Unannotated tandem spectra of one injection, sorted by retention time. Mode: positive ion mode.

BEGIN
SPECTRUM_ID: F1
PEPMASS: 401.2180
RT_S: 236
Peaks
401.2227  100.0,
385.2261  15.4,
383.2486  15.7,
363.2595  19.1,
227.1274  19.9,
197.1375  16.8,
195.1055  16.2,
183.1025  19.1,
115.0777  15.7,
83.0848  20.8
END

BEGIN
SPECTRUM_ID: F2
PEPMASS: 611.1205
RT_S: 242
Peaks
609.3280  53.1,
221.1416  31.7,
199.1264  33.7,
177.1126  68.8,
155.0987  56.4,
133.0849  83.3,
124.0791  29.8,
102.0688  35.6,
89.0605  100.0,
87.0427  29.4
END

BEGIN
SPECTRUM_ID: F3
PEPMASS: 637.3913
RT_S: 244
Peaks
637.3941  75.0,
635.3694  100.0,
254.1416  33.7,
221.1397  36.5,
199.1264  33.5,
184.0776  22.3,
177.1101  50.1,
155.1001  28.6,
133.0862  64.6,
89.0605  51.5
END

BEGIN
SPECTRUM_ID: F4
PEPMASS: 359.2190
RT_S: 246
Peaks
359.2170  100.0,
357.2008  13.1,
342.2194  11.3,
341.2059  20.8,
319.2166  12.6,
273.1911  10.3,
205.0976  9.5,
147.0866  11.3,
131.0866  12.3,
129.0852  10.3
END

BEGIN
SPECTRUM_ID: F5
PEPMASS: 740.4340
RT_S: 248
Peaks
740.4385  58.1,
738.4068  18.1,
737.4109  18.1,
554.8037  7.3,
495.9418  7.2,
471.1957  14.7,
437.2849  8.3,
245.1382  9.8,
227.0552  8.0,
184.0737  100.0
END

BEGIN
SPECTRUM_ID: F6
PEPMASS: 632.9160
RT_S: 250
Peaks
631.3574  100.0,
615.3563  24.9,
597.3618  26.7,
471.1866  24.0,
433.2691  24.9,
349.2025  31.3,
281.1722  26.3,
177.1124  49.3,
133.0844  31.8,
89.0603  36.9
END

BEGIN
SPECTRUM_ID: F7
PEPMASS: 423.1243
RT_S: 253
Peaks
423.1251  36.0,
421.2316  67.1,
287.0188  45.6,
285.0224  100.0,
167.0672  19.5,
156.0123  33.6,
155.1156  19.5,
139.1107  94.5,
139.0786  15.1,
132.0152  21.6
END

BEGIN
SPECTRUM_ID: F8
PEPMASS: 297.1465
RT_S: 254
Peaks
278.2204  4.8,
261.1913  4.6,
193.1237  6.7,
139.0803  7.9,
133.0626  24.5,
125.0676  4.6,
108.0536  17.5,
107.0496  100.0,
105.0687  6.2,
95.0466  5.2
END

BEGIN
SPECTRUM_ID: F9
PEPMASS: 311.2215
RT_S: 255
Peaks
311.2197  100.0,
309.2069  36.3,
293.2124  77.0,
275.2022  50.5,
163.1113  21.0,
155.1049  21.4,
151.1135  33.2,
126.0977  20.0,
99.0799  20.0,
99.0433  23.0
END

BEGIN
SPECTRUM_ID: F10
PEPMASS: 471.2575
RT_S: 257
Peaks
471.2557  100.0,
453.2408  14.9,
435.3175  19.4,
435.2671  19.4,
281.1700  16.2,
231.0967  18.8,
227.1326  19.4,
177.0908  16.2,
149.0942  20.4,
135.1173  18.1
END

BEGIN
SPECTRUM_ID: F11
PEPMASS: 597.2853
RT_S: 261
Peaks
597.2898  100.0,
595.3528  58.0,
595.2775  25.5,
594.8322  22.4,
594.3406  67.9,
594.3088  34.3,
577.3488  18.4,
351.2039  17.1,
115.0734  20.9,
89.0579  19.0
END

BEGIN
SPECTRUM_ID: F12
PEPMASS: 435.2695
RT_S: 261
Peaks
435.2716  100.0,
433.2556  20.3,
433.2233  7.1,
417.2591  2.5,
417.2274  2.4,
333.2129  1.9,
297.1787  1.8,
207.0839  2.2,
131.0871  3.1,
102.0538  2.2
END

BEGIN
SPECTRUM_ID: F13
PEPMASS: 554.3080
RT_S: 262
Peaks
554.3129  60.8,
552.3203  46.6,
551.3656  30.9,
551.3253  63.2,
349.1954  16.5,
335.1736  18.1,
184.0731  100.0,
146.0917  14.5,
133.0883  16.5,
89.0600  22.9
END

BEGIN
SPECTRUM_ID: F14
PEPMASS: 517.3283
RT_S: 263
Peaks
515.2676  100.0,
501.2722  39.4,
479.2752  45.1,
369.2352  38.0,
245.1405  46.5,
183.1348  40.2,
146.0962  36.6,
133.0791  38.7,
125.0971  36.6,
89.0592  54.9
END

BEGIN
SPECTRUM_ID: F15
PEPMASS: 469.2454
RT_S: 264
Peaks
469.2434  100.0,
467.2625  61.6,
466.2579  24.8,
451.2588  17.7,
436.2728  18.4,
435.2463  21.6,
227.1303  18.7,
209.1492  16.8,
171.1044  16.8,
133.0697  16.8
END

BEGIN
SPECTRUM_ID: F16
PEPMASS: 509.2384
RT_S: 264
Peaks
509.2366  100.0,
507.3252  26.1,
507.2903  75.8,
507.2560  22.9,
506.3613  12.4,
506.3102  13.3,
415.2324  11.4,
299.1586  12.2,
133.0884  21.7,
101.0606  16.4
END

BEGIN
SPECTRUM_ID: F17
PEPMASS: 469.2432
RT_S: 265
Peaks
469.2398  100.0,
467.2575  19.0,
466.2825  9.2,
339.1501  8.7,
161.0989  9.8,
143.1116  8.8,
133.0902  11.9,
123.0769  8.5,
97.0958  8.7,
95.0840  11.7
END

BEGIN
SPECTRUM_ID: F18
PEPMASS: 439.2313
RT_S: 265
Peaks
439.2334  100.0,
437.2931  15.0,
437.2517  21.8,
437.2181  11.1,
436.2737  26.3,
423.1190  11.5,
421.2573  10.7,
312.1275  10.1,
143.1079  10.1,
143.0867  9.2
END

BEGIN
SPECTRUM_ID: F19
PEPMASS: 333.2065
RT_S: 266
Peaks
333.2043  100.0,
331.1870  8.7,
331.1424  8.2,
287.2013  10.6,
279.2302  8.7,
227.1048  12.5,
223.0963  8.4,
173.1327  13.7,
149.0537  7.9,
137.0645  7.3
END

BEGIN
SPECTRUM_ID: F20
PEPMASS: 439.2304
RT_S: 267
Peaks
439.2286  100.0,
437.2774  15.3,
437.2467  13.0,
436.2764  21.0,
407.2529  5.8,
312.1239  9.9,
294.1225  6.9,
271.1726  5.5,
264.1632  6.3,
163.0686  8.3
END

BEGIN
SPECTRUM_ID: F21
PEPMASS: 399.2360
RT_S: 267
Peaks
399.2343  100.0,
397.3038  16.9,
383.2288  11.5,
382.2852  11.7,
277.9346  14.0,
227.1283  33.0,
211.1349  18.3,
125.0929  12.9,
109.1000  19.2,
99.0814  14.0
END

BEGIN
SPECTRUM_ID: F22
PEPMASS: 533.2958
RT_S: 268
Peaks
531.3792  34.9,
531.2899  100.0,
515.2869  44.0,
387.2339  73.8,
373.1906  40.3,
369.2243  33.6,
227.1250  44.4,
133.0827  33.2,
101.0604  32.8,
89.0594  32.4
END

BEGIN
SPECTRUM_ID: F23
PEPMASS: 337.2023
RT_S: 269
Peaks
335.2192  100.0,
321.1566  9.4,
319.2299  8.3,
190.0984  12.2,
167.1086  16.2,
147.1159  9.9,
127.1166  8.5,
125.0905  8.3,
107.0833  10.5,
81.0733  9.0
END

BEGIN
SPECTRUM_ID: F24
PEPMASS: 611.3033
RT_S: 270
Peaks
611.3069  100.0,
609.3469  16.4,
609.3230  16.5,
608.3402  13.1,
438.2151  7.2,
437.2165  9.3,
423.2035  10.6,
184.0770  8.9,
143.0733  7.2,
133.0862  16.4
END

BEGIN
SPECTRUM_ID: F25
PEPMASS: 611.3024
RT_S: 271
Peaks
611.3035  100.0,
609.3506  19.8,
609.2855  13.8,
609.2499  8.3,
608.8497  8.7,
608.3736  10.4,
608.3295  13.6,
595.3101  9.6,
437.2093  16.1,
89.0591  16.7
END

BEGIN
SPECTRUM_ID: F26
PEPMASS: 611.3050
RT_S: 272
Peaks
611.3024  100.0,
609.3533  15.9,
609.3292  15.6,
609.2874  15.8,
608.3212  7.2,
227.1302  8.6,
177.1144  6.6,
133.0784  8.6,
115.0744  6.4,
89.0603  6.4
END

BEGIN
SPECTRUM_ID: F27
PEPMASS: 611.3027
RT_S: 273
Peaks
611.3052  100.0,
609.3546  34.5,
609.2984  23.2,
608.4180  20.0,
608.3179  13.0,
293.1472  9.7,
227.1155  12.2,
225.0740  11.6,
133.0890  11.3,
89.0625  11.6
END

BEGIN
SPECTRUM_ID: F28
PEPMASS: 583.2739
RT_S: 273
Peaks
583.2724  100.0,
581.3679  11.9,
581.2875  16.8,
580.3524  27.6,
558.0184  9.4,
409.1841  9.8,
267.1180  8.6,
177.1167  8.7,
133.0875  12.8,
89.0574  8.8
END

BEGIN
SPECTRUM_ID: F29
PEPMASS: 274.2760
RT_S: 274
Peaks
274.2727  100.0,
244.1671  8.4,
203.0303  7.1,
169.0555  8.1,
165.0925  8.1,
151.0638  7.1,
149.1294  7.9,
133.1017  7.3,
98.9744  6.5,
97.0980  7.6
END

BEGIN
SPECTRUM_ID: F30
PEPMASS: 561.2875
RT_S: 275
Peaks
559.3228  84.8,
558.3044  58.6,
543.2786  63.6,
525.2654  78.4,
416.2380  55.2,
415.2375  96.6,
397.2243  66.0,
373.1891  91.1,
245.1410  80.8,
227.1269  100.0
END

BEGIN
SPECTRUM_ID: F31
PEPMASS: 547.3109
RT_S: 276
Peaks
545.3430  100.0,
545.3117  81.3,
530.3030  31.3,
529.3018  60.7,
511.2888  62.5,
401.2194  63.0,
387.2033  50.8,
373.2209  97.8,
355.2140  50.8,
227.1311  55.1
END

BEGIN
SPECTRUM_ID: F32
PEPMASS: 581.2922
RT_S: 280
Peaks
581.2969  100.0,
579.3503  41.2,
578.3437  30.5,
543.3199  16.8,
193.1204  13.7,
177.1151  16.3,
151.0836  17.2,
133.0816  13.7,
115.0761  17.3,
89.0593  27.8
END

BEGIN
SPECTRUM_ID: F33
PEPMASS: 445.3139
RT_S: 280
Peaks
445.3125  100.0,
443.2690  15.1,
443.2000  6.0,
443.1648  7.7,
431.2360  5.9,
429.2605  6.6,
399.2348  6.3,
290.1397  6.0,
165.1295  5.9,
135.1131  11.6
END

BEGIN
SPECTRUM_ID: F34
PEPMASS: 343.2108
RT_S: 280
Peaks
343.2094  100.0,
341.3142  24.2,
341.2313  7.2,
327.2233  6.0,
325.2549  5.5,
309.2128  6.2,
240.2327  12.6,
137.0991  5.9,
125.0975  6.8,
99.0454  6.3
END

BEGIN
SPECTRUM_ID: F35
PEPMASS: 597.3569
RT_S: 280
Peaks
597.3573  100.0,
595.3454  43.4,
595.3171  39.2,
595.2913  38.5,
353.2265  12.7,
177.1130  17.7,
166.0924  14.0,
133.0854  22.6,
131.0831  16.9,
89.0599  20.9
END

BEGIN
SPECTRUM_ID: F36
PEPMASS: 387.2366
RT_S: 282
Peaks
387.2356  100.0,
385.2841  4.4,
385.2277  5.3,
385.1956  4.8,
383.2813  2.7,
375.1605  2.7,
371.2379  3.0,
277.2130  3.8,
268.1329  2.7,
165.1282  3.1
END

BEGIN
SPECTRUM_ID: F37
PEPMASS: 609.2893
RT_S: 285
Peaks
609.2903  100.0,
607.3568  12.6,
607.2782  6.5,
606.3416  4.9,
435.1988  5.1,
423.1952  6.2,
227.1293  5.6,
209.0794  7.0,
133.0870  5.2,
89.0593  9.5
END

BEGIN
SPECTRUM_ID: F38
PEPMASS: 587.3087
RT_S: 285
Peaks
570.3011  24.0,
569.2975  100.0,
413.2166  70.6,
399.2027  47.1,
383.2052  56.2,
227.1274  30.2,
213.1074  24.2,
171.1007  25.0,
125.0982  23.5,
89.0611  34.5
END

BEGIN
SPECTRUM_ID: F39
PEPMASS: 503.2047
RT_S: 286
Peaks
503.2060  100.0,
501.3233  31.1,
501.2840  34.8,
501.2539  22.6,
473.2018  15.2,
317.1664  22.6,
293.1158  23.3,
265.1326  18.9,
209.1111  19.8,
99.0449  19.6
END

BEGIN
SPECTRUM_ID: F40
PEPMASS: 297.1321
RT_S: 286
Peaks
297.1328  27.8,
295.1865  9.4,
279.2296  31.2,
193.1640  8.3,
183.1080  12.8,
158.0944  8.5,
135.1178  8.5,
133.0641  100.0,
129.0564  11.4,
85.0642  9.6
END

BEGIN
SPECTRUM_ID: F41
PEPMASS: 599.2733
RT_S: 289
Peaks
599.2775  100.0,
597.3614  47.2,
597.2842  89.2,
227.1261  27.5,
177.1102  33.6,
173.1166  23.2,
171.1027  23.7,
133.0871  58.3,
117.0891  31.3,
89.0592  53.5
END

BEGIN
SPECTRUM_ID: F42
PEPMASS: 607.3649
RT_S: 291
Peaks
607.3709  100.0,
605.3469  40.9,
604.4247  19.8,
604.3947  21.1,
586.3371  14.5,
425.1837  14.3,
190.0803  16.0,
171.1056  15.1,
133.0849  39.4,
89.0589  21.1
END

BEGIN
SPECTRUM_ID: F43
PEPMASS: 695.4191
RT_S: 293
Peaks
695.4177  100.0,
693.4301  8.1,
693.3597  9.8,
692.4664  7.9,
692.0693  6.9,
230.1485  5.0,
227.1243  7.6,
189.1266  4.6,
184.0733  7.3,
133.0873  11.6
END

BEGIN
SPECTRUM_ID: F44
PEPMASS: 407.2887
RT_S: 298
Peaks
407.2847  100.0,
405.2642  14.6,
405.2283  8.3,
389.2379  7.3,
387.2159  11.3,
375.3039  7.3,
288.1560  6.5,
257.0467  6.8,
206.1557  5.7,
145.0630  6.3
END

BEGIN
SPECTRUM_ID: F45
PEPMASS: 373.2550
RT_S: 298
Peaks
373.2561  100.0,
371.2759  25.9,
371.2368  12.6,
357.2313  11.2,
353.2336  10.6,
335.1664  10.6,
298.9873  10.3,
245.0654  11.8,
227.0664  10.1,
189.0485  16.4
END

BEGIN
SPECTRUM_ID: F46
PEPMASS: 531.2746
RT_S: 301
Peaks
531.2737  19.1,
529.3524  3.5,
397.1982  5.3,
307.1166  3.1,
264.1282  3.7,
263.1262  10.1,
135.0795  5.9,
133.0643  14.7,
120.0887  10.9,
119.0853  100.0
END

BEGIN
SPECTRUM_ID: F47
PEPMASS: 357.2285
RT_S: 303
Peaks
357.2318  100.0,
355.2486  10.8,
342.1988  9.2,
323.2593  12.7,
299.1073  8.9,
279.0958  12.2,
271.1381  10.8,
141.0658  9.5,
83.0841  9.2,
81.0775  9.5
END

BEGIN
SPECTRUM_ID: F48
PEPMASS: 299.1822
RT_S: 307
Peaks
299.1834  100.0,
282.2179  20.7,
281.2142  21.6,
279.2335  9.8,
261.2313  10.1,
222.0644  10.4,
187.1094  12.8,
167.1080  10.7,
151.1120  11.0,
135.0847  10.7
END

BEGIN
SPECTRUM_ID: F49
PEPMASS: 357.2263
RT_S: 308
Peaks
357.2251  100.0,
355.2745  9.9,
355.2467  17.1,
355.2104  12.7,
213.1138  8.8,
171.1205  8.0,
157.0855  12.0,
127.1137  23.6,
83.0825  7.6,
79.0557  8.1
END

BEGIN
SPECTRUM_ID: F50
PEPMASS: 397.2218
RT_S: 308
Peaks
397.2214  100.0,
395.3569  15.5,
395.2487  13.3,
285.1812  10.7,
279.1586  11.3,
254.2518  11.3,
202.1180  10.2,
143.0896  9.9,
142.0971  13.6,
129.0866  14.4
END

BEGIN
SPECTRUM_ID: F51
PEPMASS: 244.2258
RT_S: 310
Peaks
244.2284  100.0,
227.2037  15.4,
225.1966  9.8,
209.1949  7.1,
209.1554  11.3,
204.1067  10.1,
204.0759  6.8,
197.1849  8.3,
185.0451  7.6,
169.1127  8.3
END

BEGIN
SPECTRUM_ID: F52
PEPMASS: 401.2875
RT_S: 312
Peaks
401.2872  100.0,
399.2986  12.3,
399.2746  13.8,
322.1237  7.1,
171.0576  7.3,
165.1470  6.7,
131.0802  10.6,
114.0549  12.3,
99.0426  10.2,
95.0831  9.0
END

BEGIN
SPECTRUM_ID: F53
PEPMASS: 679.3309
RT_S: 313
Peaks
679.3317  100.0,
677.3970  31.2,
677.0815  17.8,
676.4097  12.5,
675.3798  12.5,
437.2190  14.6,
213.1439  12.4,
184.0764  22.3,
133.0852  24.7,
89.0586  26.9
END

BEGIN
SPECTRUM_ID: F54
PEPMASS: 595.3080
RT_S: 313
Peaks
595.3085  100.0,
593.3298  18.0,
437.2167  5.6,
423.1954  3.6,
416.2335  3.6,
407.2131  5.5,
177.1082  5.6,
133.0841  6.6,
113.0612  3.6,
89.0607  9.3
END

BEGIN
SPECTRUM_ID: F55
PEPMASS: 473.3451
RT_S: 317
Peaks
473.3443  100.0,
428.1787  59.5,
423.1772  14.9,
410.1641  14.5,
405.1710  19.0,
387.1536  26.0,
369.1370  26.0,
351.1354  17.7,
125.0929  13.8,
109.1027  18.6
END

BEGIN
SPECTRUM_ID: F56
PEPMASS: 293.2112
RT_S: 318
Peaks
293.2077  100.0,
291.1967  26.0,
243.1270  7.9,
220.1308  7.9,
219.1999  7.7,
203.1134  8.4,
155.1059  7.9,
136.1192  9.4,
121.0602  8.4,
100.0900  8.4
END

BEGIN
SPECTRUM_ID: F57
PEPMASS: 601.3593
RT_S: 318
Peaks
599.3550  50.3,
583.3520  60.7,
441.2449  28.5,
426.3244  43.3,
414.2616  30.2,
395.2430  54.0,
253.1406  27.9,
227.1257  100.0,
154.0881  30.2,
133.0856  65.1
END

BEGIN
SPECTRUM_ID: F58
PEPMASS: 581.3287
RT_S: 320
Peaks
581.3279  100.0,
579.3298  32.8,
578.3420  13.5,
409.2238  14.6,
267.1552  11.3,
227.1284  19.9,
195.1001  11.6,
149.0955  9.9,
129.0905  8.9,
89.0588  14.4
END

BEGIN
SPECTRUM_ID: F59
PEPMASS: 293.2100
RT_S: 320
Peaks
293.2089  100.0,
277.2374  9.3,
277.2059  5.2,
276.2109  7.9,
275.2000  7.4,
210.0944  5.8,
199.0695  5.4,
137.0570  6.8,
121.1007  6.0,
99.0792  5.4
END

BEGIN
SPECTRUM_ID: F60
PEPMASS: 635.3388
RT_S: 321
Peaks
635.3416  100.0,
633.4151  11.5,
633.3492  14.6,
475.2278  5.2,
447.2372  9.2,
317.2126  14.0,
249.1124  7.6,
133.0887  9.5,
107.0865  6.5,
89.0605  6.1
END
